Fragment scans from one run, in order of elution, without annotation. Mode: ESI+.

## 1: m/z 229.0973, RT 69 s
low abundance [≤ 10 %] | 199.097 114.113
less abundant [10–50 %] | 186.920 209.215 212.994 111.131 183.022 218.917 211.156 211.909 210.068 199.928 168.022
abundant [> 50 %] | 209.062

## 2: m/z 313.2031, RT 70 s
less abundant [10–50 %] | 257.150 253.061 250.920 136.114 109.057 302.054 285.944 280.066 137.112
abundant [> 50 %] | 218.997 294.079 295.091 293.167 296.184

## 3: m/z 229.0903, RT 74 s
low abundance [≤ 10 %] | 217.834
less abundant [10–50 %] | 210.089 218.958 181.117 162.116 185.831 186.948 114.116 183.040 178.084 126.959 211.031 150.897
abundant [> 50 %] | 209.085

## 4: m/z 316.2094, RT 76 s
less abundant [10–50 %] | 273.995 296.185 127.934 283.129 299.064 171.104 287.004 176.046
abundant [> 50 %] | 111.075 100.078 256.100 216.094 297.106 298.054

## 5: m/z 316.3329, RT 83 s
less abundant [10–50 %] | 297.024 297.994 100.074 153.075 296.291 171.091 297.234 260.059 127.860 238.013 252.086 128.120
abundant [> 50 %] | 216.077 111.089

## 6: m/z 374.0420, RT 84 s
less abundant [10–50 %] | 357.152 229.034 312.051 251.042 354.050 314.083 328.137 356.864 203.178 123.000 175.105
abundant [> 50 %] | 355.147 313.064 356.041

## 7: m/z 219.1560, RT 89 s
less abundant [10–50 %] | 132.963 175.866 158.085
abundant [> 50 %] | 183.085 203.019 208.089 198.938 199.985 171.019 208.815 200.997 173.023 191.038 149.062

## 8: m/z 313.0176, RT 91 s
less abundant [10–50 %] | 295.128 277.133 137.138 219.107 251.050 237.161 271.012 297.055 166.939 167.991
abundant [> 50 %] | 293.119 294.108 257.258 109.144

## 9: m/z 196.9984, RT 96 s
less abundant [10–50 %] | 162.960 135.991 168.127 156.970 190.241 179.062
abundant [> 50 %] | 176.984

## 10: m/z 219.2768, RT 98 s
low abundance [≤ 10 %] | 208.014 170.857
less abundant [10–50 %] | 121.012 200.100 191.051 199.029 149.191 173.043 107.100 213.962 176.036 194.014
abundant [> 50 %] | 183.066 201.052

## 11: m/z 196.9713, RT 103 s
less abundant [10–50 %] | 194.084 157.084 185.022 154.964 181.022 178.073 137.053 109.022
abundant [> 50 %] | 176.955

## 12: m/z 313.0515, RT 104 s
less abundant [10–50 %] | 257.249 289.011 123.089 237.077 252.049 275.011 137.052 289.340 256.052
abundant [> 50 %] | 219.017 293.125 295.061 294.008 109.141

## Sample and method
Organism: Fungi
MS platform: amaZon X
Preparation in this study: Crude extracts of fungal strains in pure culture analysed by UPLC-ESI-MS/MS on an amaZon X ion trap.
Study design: Crude extracts of many fungal strains isolated from plant root endosphere were profiled by UPLC-ESI-MS/MS for chemotaxonomy. Each run is a different strain in pure culture.
Material: crude extract of pure fungal culture
Method: UPLC-ESI-MS/MS, amaZon X
Setting: root endosphere isolate
Dataset: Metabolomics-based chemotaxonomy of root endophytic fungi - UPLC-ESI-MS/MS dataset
